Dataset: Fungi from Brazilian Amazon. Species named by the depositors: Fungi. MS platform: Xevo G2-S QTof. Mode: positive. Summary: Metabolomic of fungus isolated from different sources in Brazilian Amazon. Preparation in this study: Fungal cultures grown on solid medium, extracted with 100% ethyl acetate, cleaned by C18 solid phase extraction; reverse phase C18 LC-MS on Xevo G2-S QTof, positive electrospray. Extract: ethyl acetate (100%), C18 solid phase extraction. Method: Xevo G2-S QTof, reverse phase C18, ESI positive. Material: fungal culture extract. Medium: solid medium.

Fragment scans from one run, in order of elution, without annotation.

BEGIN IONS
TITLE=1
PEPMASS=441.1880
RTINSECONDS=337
441.1928 15
396.1996 9
396.1778 22
395.1800 100
382.1561 8
381.1647 51
377.1669 10
362.1451 15
326.1132 12
311.0845 17
END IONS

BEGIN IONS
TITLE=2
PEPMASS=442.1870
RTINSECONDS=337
442.1808 20
425.1753 33
425.1607 38
425.1423 41
397.1986 20
396.1923 100
395.1938 24
395.1758 26
382.1766 51
381.1698 18
END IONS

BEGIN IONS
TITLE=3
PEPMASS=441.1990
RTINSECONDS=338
425.1789 33
425.1565 100
425.1341 25
411.1888 22
396.1811 21
395.1956 55
395.1761 44
395.1572 17
381.1696 26
283.1601 14
END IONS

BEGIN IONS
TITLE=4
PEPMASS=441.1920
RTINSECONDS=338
425.1630 31
425.1355 11
396.1851 11
396.1667 8
395.1803 100
382.1648 9
381.1674 33
381.1418 8
362.1556 9
311.0970 10
END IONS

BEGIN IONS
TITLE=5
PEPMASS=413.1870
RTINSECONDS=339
397.1666 10
395.1574 11
368.1495 8
367.1539 50
339.1701 8
339.1521 16
205.0858 13
167.0689 38
139.0741 100
111.0799 10
END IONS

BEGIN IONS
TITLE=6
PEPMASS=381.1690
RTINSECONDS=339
381.1639 100
364.1533 4
363.1690 5
363.1479 13
351.1236 6
351.1079 6
349.1352 7
348.1313 32
339.1276 12
339.1075 10
END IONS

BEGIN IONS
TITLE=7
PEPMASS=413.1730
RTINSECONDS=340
368.1699 6
368.1526 8
367.1486 45
339.1541 25
247.0919 9
205.0846 16
167.0679 37
140.0766 10
139.0728 100
111.0788 8
END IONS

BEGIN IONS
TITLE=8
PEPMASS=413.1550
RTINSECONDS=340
367.1499 17
339.1578 37
247.0952 8
245.0763 18
205.0816 12
177.0891 26
139.0732 100
123.0796 9
121.0631 17
111.0789 37
END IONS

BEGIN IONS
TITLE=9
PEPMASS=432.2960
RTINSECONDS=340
432.2982 100
373.2527 25
372.2535 81
240.1719 49
226.1561 39
220.1099 34
196.1115 21
184.1095 56
148.1109 38
124.1104 41
END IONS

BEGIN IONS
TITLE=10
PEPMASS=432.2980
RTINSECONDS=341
432.2995 100
373.2600 26
372.2557 80
317.2025 22
240.1725 49
226.1569 38
220.1105 31
184.1111 54
148.1107 43
124.1106 43
END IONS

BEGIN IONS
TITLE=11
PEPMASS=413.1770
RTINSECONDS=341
368.1584 9
367.1591 34
367.1390 12
339.1646 21
339.1429 9
205.0833 17
167.0715 31
167.0616 13
139.0744 100
111.0780 9
END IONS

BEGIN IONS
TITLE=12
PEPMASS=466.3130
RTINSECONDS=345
435.2492 19
417.2543 100
228.1002 21
202.1582 97
190.1652 28
190.1543 53
188.1446 34
172.0439 32
172.0306 19
162.1280 62
END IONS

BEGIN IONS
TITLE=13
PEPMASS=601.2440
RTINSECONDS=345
601.2411 100
558.2239 22
557.2300 26
557.2079 36
557.1808 10
393.1674 53
391.1470 21
390.1426 66
362.1489 40
139.0738 7
END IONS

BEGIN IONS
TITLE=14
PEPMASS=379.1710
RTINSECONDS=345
351.1214 30
350.1132 17
349.1058 54
348.1267 33
347.1241 16
346.1171 100
337.1031 79
331.0917 19
323.0854 16
309.0837 24
END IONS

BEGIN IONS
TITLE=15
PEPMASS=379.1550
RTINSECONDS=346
379.1494 100
END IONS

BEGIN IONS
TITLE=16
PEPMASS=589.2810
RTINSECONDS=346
589.2752 100
395.1656 1
394.1773 6
394.1496 3
393.1669 43
393.1332 2
END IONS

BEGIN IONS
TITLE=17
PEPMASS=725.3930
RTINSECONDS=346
725.3936 100
420.2480 2
420.2254 4
419.2493 4
419.2366 8
419.2167 7
419.2026 3
393.1765 2
393.1496 2
218.1107 4
END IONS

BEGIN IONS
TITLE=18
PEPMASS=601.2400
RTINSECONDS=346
407.1802 18
394.1643 26
393.1643 74
390.1404 22
389.1404 10
363.1505 15
363.1351 12
362.1453 100
347.1288 11
139.0721 19
END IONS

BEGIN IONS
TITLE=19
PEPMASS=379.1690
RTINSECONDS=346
379.2236 1
379.1971 1
379.1462 100
END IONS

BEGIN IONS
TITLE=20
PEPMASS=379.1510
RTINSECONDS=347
379.1495 100
363.1737 1
363.1530 1
361.1453 1
361.1241 1
346.1153 1
337.1001 1
END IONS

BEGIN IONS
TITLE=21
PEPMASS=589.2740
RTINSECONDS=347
571.2673 3
571.2432 6
571.2242 8
395.1776 6
394.1926 5
394.1731 17
394.1515 10
393.1667 100
393.1415 17
381.1662 3
END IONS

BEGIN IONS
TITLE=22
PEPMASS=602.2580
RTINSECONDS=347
409.1746 30
395.1710 40
394.1740 55
394.1544 40
393.1703 80
393.1474 67
363.1534 100
363.1361 34
362.1516 86
337.1372 30
END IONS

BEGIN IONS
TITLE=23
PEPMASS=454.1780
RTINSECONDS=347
454.1732 26
340.1328 25
340.1148 15
339.1282 84
339.1131 100
311.1336 28
311.1162 42
289.1089 11
289.0935 10
245.0792 24
END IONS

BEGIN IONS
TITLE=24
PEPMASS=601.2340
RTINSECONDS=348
587.2769 48
587.2476 53
557.2285 52
557.2079 53
409.1708 86
407.1732 84
393.1697 100
390.1520 50
390.1263 55
362.1393 58
END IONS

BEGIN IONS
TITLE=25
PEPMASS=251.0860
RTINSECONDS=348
205.0779 49
203.0331 84
175.0346 59
133.0596 48
119.0823 51
116.0625 49
116.0535 62
115.0554 93
115.0477 100
107.0449 65
END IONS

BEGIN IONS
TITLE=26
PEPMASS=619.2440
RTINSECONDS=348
115.0456 100
END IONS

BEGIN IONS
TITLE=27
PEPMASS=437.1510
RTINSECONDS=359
420.1595 16
419.1500 70
393.1739 42
393.1530 16
375.1680 11
366.1758 33
365.1748 100
347.1624 21
347.1452 10
233.0808 24
END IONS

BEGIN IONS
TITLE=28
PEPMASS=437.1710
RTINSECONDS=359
419.1563 23
365.1767 35
363.1264 24
350.1394 17
345.1006 20
335.1374 24
323.1168 18
291.1001 16
233.0889 35
233.0765 100
END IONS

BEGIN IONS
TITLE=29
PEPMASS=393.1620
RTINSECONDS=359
393.1684 100
END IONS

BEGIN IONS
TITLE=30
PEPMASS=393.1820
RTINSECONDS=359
377.1541 10
375.1728 20
375.1540 38
366.1833 18
366.1568 11
365.1696 100
360.1329 11
347.1641 21
END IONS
